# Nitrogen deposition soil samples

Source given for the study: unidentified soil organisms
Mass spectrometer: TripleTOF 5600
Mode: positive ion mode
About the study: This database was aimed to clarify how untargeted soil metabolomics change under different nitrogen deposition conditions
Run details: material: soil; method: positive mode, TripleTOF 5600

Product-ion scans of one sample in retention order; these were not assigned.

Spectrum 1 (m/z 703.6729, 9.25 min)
m/e        height
384.326    14
385.329    29
386.333    23
401.351    10
402.355    22
403.359    17
665.594    5
667.601    100
685.613    22

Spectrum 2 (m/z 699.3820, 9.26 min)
m/e        height
105.072    5
131.086    5
382.313    13
384.331    30
399.334    16
399.349    9
401.361    19
411.359    12
645.594    4
663.585    100
664.495    9
664.522    4
681.531    5
681.590    97

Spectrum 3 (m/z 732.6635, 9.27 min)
m/e        height
355.297    5
384.325    44
401.352    30
665.596    100
678.598    5
683.609    24
697.507    5
697.563    4
701.616    52

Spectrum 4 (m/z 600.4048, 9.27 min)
m/e        height
284.295    62
330.183    4
398.208    5
430.238    100
564.485    7
582.402    17
582.454    5
600.397    15

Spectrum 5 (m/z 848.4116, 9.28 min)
m/e        height
445.116    14
511.348    7
549.456    8
557.208    30
571.214    27
571.245    5
583.199    9
592.432    7
645.459    6
723.574    7
781.347    43
799.306    6
799.363    61
813.627    9
830.489    8
830.574    10
830.597    6
848.404    100

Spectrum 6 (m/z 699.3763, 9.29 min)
m/e        height
362.384    8
379.385    33
380.399    36
384.318    29
384.338    19
397.412    17
399.341    40
401.349    51
401.362    16
416.406    17
416.423    23
417.350    32
663.572    100
663.611    38
663.664    7
681.447    22
681.569    9
681.597    69

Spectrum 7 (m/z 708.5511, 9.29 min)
m/e        height
217.192    20
280.262    18
284.294    51
313.282    22
389.321    33
407.250    17
407.353    100
423.308    17
425.320    28
425.345    80
425.375    23
631.490    35
655.485    32
655.544    21
673.503    64
690.522    14
699.541    29
700.064    36

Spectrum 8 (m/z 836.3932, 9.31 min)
m/e        height
167.108    4
225.147    4
319.230    6
337.232    3
337.247    6
353.309    3
447.116    7
515.352    3
541.191    10
558.222    3
559.204    60
567.231    7
585.214    5
751.302    5
769.332    77
787.343    77
787.409    4
836.390    100

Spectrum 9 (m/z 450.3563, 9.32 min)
m/e        height
60.086     50
71.082     18
91.056     5
107.052    28
121.064    18
133.064    100
147.081    36
149.025    27
165.100    7
181.084    84
391.208    11
415.352    11

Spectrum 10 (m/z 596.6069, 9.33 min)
m/e        height
276.276    6
277.278    8
284.294    59
285.297    98
286.300    100
287.302    34
294.291    7
295.288    7
310.309    16
311.316    29
312.317    37
313.322    25

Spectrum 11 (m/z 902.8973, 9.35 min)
m/e        height
284.293    40
293.283    9
310.310    100
593.595    32
619.610    20

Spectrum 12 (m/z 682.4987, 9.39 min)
m/e        height
100.113    4
310.311    4
364.354    4
365.359    6
381.383    15
382.386    22
646.629    100
664.640    21

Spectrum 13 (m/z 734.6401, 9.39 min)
m/e        height
267.170    10
275.197    10
281.263    10
310.313    21
384.321    27
398.335    12
399.335    26
407.331    34
407.354    38
425.328    100
425.355    37
663.551    18
681.560    10
681.594    60
699.590    11
716.553    16
717.603    32
734.630    13

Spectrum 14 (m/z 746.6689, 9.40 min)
m/e        height
355.307    8
384.325    26
384.356    5
401.355    42
665.591    100
683.590    5
683.616    20
701.614    48
746.669    6

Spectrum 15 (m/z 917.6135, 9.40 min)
m/e        height
415.174    74
471.219    14
471.242    24
527.302    66
563.238    30
581.240    86
619.294    66
637.294    61
675.361    43
693.364    72
731.409    71
749.375    13
749.418    100
805.479    18
843.547    45
861.530    14
899.604    23
917.604    26

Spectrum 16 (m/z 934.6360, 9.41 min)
m/e        height
415.177    20
471.238    17
527.300    26
563.232    11
581.236    15
581.260    3
583.358    5
619.288    12
637.297    22
639.419    6
675.345    14
693.361    24
731.414    19
749.416    45
787.473    5
805.483    8
861.527    3
934.636    100

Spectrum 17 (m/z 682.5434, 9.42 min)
m/e        height
86.098     4
100.113    4
245.185    11
310.310    6
365.358    6
381.383    14
382.387    22
393.343    4
421.339    8
552.431    8
646.627    100
664.640    27
665.514    23

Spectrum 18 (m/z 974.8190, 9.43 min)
m/e        height
227.177    4
245.184    22
393.346    4
421.339    12
552.427    12
637.524    4
665.516    100

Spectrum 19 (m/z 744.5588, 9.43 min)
m/e        height
80.051     16
86.097     23
239.198    8
245.184    69
281.176    9
332.282    19
386.327    10
393.346    10
399.326    44
421.339    17
435.337    21
552.438    52
665.486    13
665.522    100
665.548    11
691.593    22
709.561    14
744.564    69

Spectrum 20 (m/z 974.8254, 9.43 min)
m/e        height
245.187    16
310.314    24
421.335    4
439.358    6
552.429    8
637.519    5
647.482    5
665.520    100
957.690    5

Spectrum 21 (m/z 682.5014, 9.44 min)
m/e        height
245.187    7
364.359    5
365.361    6
381.383    12
382.387    26
646.629    100
664.645    25
665.520    16

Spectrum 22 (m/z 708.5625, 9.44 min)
m/e        height
86.097     18
199.186    8
245.185    46
358.270    9
381.389    19
382.383    36
419.366    14
447.351    24
465.373    5
578.445    20
578.474    10
646.632    27
673.570    4
691.531    100

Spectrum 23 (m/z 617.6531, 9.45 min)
m/e        height
91.057     27
105.071    76
109.063    20
275.269    47
308.295    49
310.319    66
564.469    100
599.493    23
599.539    92

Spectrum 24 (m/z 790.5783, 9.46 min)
m/e        height
123.114    7
137.057    7
175.143    4
181.153    8
310.315    16
409.326    19
445.396    20
463.460    100
465.368    27
479.441    20
481.446    27
573.295    15
713.501    25
713.547    25
719.545    17
755.530    34
790.588    82

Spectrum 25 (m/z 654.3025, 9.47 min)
m/e        height
107.049    17
133.069    17
135.117    8
163.075    24
313.276    13
339.165    10
345.144    8
355.210    10
435.361    12
479.386    12
583.472    23
601.463    35
601.496    27
619.452    10
619.468    10
636.482    10
637.472    31
654.296    100

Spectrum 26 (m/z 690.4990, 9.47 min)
m/e        height
261.227    4
310.316    8
332.296    29
381.295    100
381.324    7
384.320    4
481.393    5
672.487    17
672.541    10
673.593    4
690.495    13

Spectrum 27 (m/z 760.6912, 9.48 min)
m/e        height
355.302    5
367.307    7
384.325    45
401.353    31
412.356    11
665.594    100
683.600    19
693.620    5
693.640    5
701.603    32
701.630    14
701.660    8

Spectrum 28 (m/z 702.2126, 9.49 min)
m/e        height
341.019    5
355.070    10
371.098    6
384.324    21
385.329    31
401.352    14
402.355    32
429.088    6
445.113    5
665.595    11
666.597    100
684.609    20

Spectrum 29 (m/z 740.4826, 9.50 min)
m/e        height
364.349    5
381.381    13
431.177    100
645.596    12
645.636    22
663.614    7
681.616    5
681.644    14
681.668    7
687.475    5
705.574    6
722.633    5

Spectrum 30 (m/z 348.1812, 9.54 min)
m/e        height
45.036     6
91.055     13
105.068    33
107.050    35
121.065    10
133.062    100
145.063    30
147.077    5
163.076    31
181.083    13
313.276    13
348.177    7

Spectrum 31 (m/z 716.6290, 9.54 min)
m/e        height
355.289    6
382.311    8
384.320    20
399.340    21
401.351    19
417.344    4
663.582    64
680.605    9
681.484    5
681.595    100
699.591    45
716.619    7

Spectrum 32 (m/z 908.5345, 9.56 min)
m/e        height
325.262    15
384.312    16
384.326    47
401.358    15
403.283    43
435.309    100
591.497    13
641.448    20
659.471    66
665.592    10
665.629    10
811.464    19
811.491    19
846.562    43
855.500    16
873.531    28
873.599    16
908.545    55

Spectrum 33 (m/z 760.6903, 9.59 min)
m/e        height
355.302    5
384.324    31
401.350    28
665.600    100
683.610    21
701.616    41
760.687    5

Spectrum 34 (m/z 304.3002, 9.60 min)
m/e        height
58.069     16
65.040     6
69.074     5
91.055     81
212.234    36
304.296    100

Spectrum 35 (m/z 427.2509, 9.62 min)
m/e        height
164.985    57
179.001    97
189.168    6
194.998    5
245.044    7
247.064    32
261.082    16
409.320    6
409.420    4
427.250    100

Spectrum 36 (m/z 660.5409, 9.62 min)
m/e        height
109.104    5
229.142    24
295.225    6
313.270    36
313.286    7
369.270    4
395.359    6
467.336    8
467.374    100
485.376    5
485.401    5
507.408    9
607.489    12
625.522    7
642.488    5
660.532    4

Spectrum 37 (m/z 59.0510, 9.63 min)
m/e        height
41.045     13
42.014     9
42.020     4
42.891     7
43.021     100
44.030     4

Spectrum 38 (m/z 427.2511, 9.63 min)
m/e        height
159.136    4
163.145    4
164.986    64
179.001    100
180.978    5
194.999    6
247.066    46
261.074    12
271.208    5
329.142    6
410.394    7
427.250    90

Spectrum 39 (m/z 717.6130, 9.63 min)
m/e        height
337.282    8
355.304    5
384.325    52
385.329    5
401.358    30
663.569    18
663.600    11
665.590    100
681.586    43
681.645    5
682.611    16
683.604    10
683.638    9
699.497    9
699.598    6
700.583    7
700.611    6
701.617    43

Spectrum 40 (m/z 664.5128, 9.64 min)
m/e        height
177.087    4
275.207    9
293.211    41
337.271    17
367.240    19
367.270    4
629.427    15
629.475    100
646.542    36
646.619    13
646.646    8
664.516    48

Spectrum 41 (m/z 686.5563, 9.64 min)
m/e        height
105.072    7
295.278    6
339.290    16
384.330    14
385.331    7
386.342    20
387.352    18
401.354    10
402.361    7
403.370    13
404.367    5
404.387    4
493.383    38
651.489    5
651.516    5
668.564    6
668.610    100

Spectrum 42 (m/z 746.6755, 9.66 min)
m/e        height
364.354    4
381.383    19
384.328    30
401.354    28
645.625    12
665.599    100
666.604    6
683.612    17
693.637    9
701.617    48
746.674    8

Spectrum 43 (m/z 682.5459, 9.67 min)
m/e        height
364.358    5
365.361    5
381.380    9
382.387    25
646.632    100
664.636    21
665.526    7

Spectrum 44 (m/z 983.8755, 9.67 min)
m/e        height
105.072    4
131.087    10
145.104    6
187.152    7
255.206    6
353.280    11
355.293    27
355.324    7
367.302    12
384.326    97
401.349    40
665.570    21
665.599    72
683.595    6
683.616    8
947.871    5
948.735    5
983.878    100

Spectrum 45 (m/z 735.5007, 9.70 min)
m/e        height
80.050     7
111.119    4
385.331    30
401.349    61
405.352    23
463.350    33
663.552    20
664.584    94
682.607    100
682.629    40
700.612    61
717.548    31
718.612    31
735.508    73

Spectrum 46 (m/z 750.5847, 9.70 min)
m/e        height
97.101     13
217.122    30
427.369    14
697.553    54
714.543    18
715.514    100
715.564    82
733.534    55
735.617    18

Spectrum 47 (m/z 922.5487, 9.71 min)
m/e        height
159.118    13
317.207    7
367.242    8
435.305    6
609.430    10
641.447    27
673.481    7
685.451    7
775.502    11
793.473    26
837.487    4
855.482    23
855.544    12
860.519    8
860.546    39
860.571    6
887.658    43
922.550    100

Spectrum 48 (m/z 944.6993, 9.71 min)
m/e        height
269.177    18
926.573    100

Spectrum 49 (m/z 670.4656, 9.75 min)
m/e        height
105.071    58
119.088    29
129.057    18
177.168    14
239.236    66
279.231    27
335.263    29
338.337    10
339.295    89
355.301    40
385.295    16
387.350    42
519.378    49
617.510    100
617.528    27
625.409    80
635.531    41

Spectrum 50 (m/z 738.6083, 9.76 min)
m/e        height
105.072    8
117.074    5
131.084    9
157.102    6
309.236    10
353.292    7
355.299    24
367.293    17
384.326    100
400.333    5
401.353    28
421.383    6
449.377    14
566.465    20
665.566    8
665.613    24
679.529    28
701.486    5

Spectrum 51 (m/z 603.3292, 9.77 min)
m/e        height
95.089     12
135.121    37
219.211    6
243.219    18
261.224    19
339.126    65
343.109    51
365.088    26
365.109    15
487.256    17
503.240    53
585.301    19
585.339    100
603.326    48

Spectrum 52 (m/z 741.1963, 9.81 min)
m/e        height
281.053    12
303.310    4
338.347    7
341.020    6
411.356    5
429.373    100
430.377    91
646.628    6
682.643    6

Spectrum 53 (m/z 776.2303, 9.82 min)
m/e        height
207.037    9
223.064    16
267.001    24
281.051    36
341.020    35
355.069    100
371.103    74
415.033    12
429.088    32
429.376    15
445.120    37
503.090    10
503.113    15
519.135    8
741.201    12
741.226    8
741.573    11
776.241    32

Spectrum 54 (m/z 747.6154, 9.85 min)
m/e        height
384.326    14
385.328    22
401.352    11
402.354    18
665.584    4
666.598    100
684.602    17
694.623    7
702.619    51
715.533    5

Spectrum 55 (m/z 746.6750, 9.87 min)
m/e        height
355.302    8
384.328    60
401.350    37
665.594    100
683.602    19
693.634    6
701.584    5
701.616    41
729.657    6

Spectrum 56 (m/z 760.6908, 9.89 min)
m/e        height
384.327    38
401.354    25
665.599    100
683.607    16
701.616    51

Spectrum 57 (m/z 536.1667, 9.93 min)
m/e        height
147.066    21
207.034    8
221.085    12
265.026    8
281.053    100
326.967    21
415.046    18
503.123    13
519.135    5
536.171    25

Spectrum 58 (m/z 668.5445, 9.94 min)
m/e        height
67.059     11
95.088     11
106.079    12
213.172    13
337.271    21
339.290    62
386.339    17
493.372    52
493.386    13
493.409    10
605.610    32
615.470    22
615.500    43
633.509    48
650.563    100
651.505    15
651.549    30
668.539    60

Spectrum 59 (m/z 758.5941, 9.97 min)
m/e        height
80.047     13
137.070    8
165.091    16
189.092    9
277.186    20
277.193    8
329.292    9
384.340    10
401.356    24
681.580    17
687.523    74
705.539    73
705.571    47
722.563    17
723.546    100
723.582    28
740.578    27
741.545    22

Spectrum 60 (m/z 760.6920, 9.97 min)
m/e        height
355.295    6
384.327    50
401.354    39
665.598    100
683.613    17
701.612    53
760.687    4

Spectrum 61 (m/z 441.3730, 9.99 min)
m/e        height
109.105    39
135.115    22
149.095    92
173.139    25
175.039    100
424.338    39
424.421    78

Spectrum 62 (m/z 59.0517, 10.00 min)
m/e        height
42.014     6
43.019     100
44.028     4
59.050     12

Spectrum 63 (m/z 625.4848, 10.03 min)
m/e        height
81.073     9
95.087     8
111.044    13
163.119    9
181.124    55
231.102    14
251.202    14
301.183    19
308.292    9
326.243    13
340.283    9
423.362    19
571.501    9
589.434    21
589.545    9
590.480    100
590.511    41
607.456    27

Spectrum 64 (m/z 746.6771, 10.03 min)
m/e        height
355.302    4
384.325    50
401.350    31
566.519    4
665.598    100
683.582    5
683.616    15
693.641    6
701.619    43
746.675    6

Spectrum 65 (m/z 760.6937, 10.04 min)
m/e        height
355.298    7
367.309    5
384.328    58
401.353    39
665.596    100
683.610    23
701.614    41
725.607    5
760.688    9

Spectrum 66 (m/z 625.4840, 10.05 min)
m/e        height
97.101     10
111.044    10
135.119    21
137.060    11
177.124    10
181.123    62
183.139    13
289.286    8
291.260    8
301.185    32
326.240    18
340.302    22
589.451    41
590.477    100
590.515    41
607.494    45
607.560    36
608.478    18

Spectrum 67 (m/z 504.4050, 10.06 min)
m/e        height
57.070     4
80.051     100
149.021    16

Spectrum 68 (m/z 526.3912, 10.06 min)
m/e        height
80.050     100
95.084     5
123.115    4
136.118    6
491.470    28
509.484    16
526.393    4

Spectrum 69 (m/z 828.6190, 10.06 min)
m/e        height
80.051     11
109.068    4
125.100    2
155.106    2
319.223    9
393.340    8
443.305    6
461.331    34
481.377    4
743.545    4
761.562    11
828.627    100

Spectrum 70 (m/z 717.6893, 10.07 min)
m/e        height
105.071    8
358.313    8
359.315    30
375.334    9
384.331    37
385.330    17
401.356    28
402.356    12
639.584    13
640.580    100
658.597    44
665.591    92
681.604    12
683.621    10
699.602    9
700.606    10
701.624    29
701.649    8

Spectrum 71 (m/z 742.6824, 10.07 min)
m/e        height
359.314    13
384.326    50
401.355    12
401.376    8
544.475    8
562.481    7
580.485    9
647.649    18
665.602    100
683.591    15
683.627    18
689.533    26
706.620    10
707.605    11
724.553    12
725.563    13
725.612    8
725.644    14

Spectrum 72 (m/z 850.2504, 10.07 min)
m/e        height
147.066    5
223.063    9
266.999    14
281.051    24
297.083    6
341.015    33
355.070    100
371.100    59
415.035    4
429.088    31
445.118    35
503.104    5
519.139    7
815.212    17
850.248    47

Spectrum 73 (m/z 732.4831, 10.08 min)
m/e        height
80.051     79
105.072    25
358.311    67
384.329    100
401.348    44
401.369    29
416.380    17
552.502    29
639.583    53
653.438    72
665.602    83
669.623    59
683.587    82
696.620    17
697.535    28
701.658    17
715.647    28
732.479    56

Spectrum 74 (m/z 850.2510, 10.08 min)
m/e        height
73.048     5
147.063    4
221.085    6
223.064    7
267.001    14
281.052    31
297.081    11
341.016    26
355.071    100
371.101    59
429.089    36
445.117    28
503.098    10
519.127    5
577.122    9
815.211    14
850.249    36
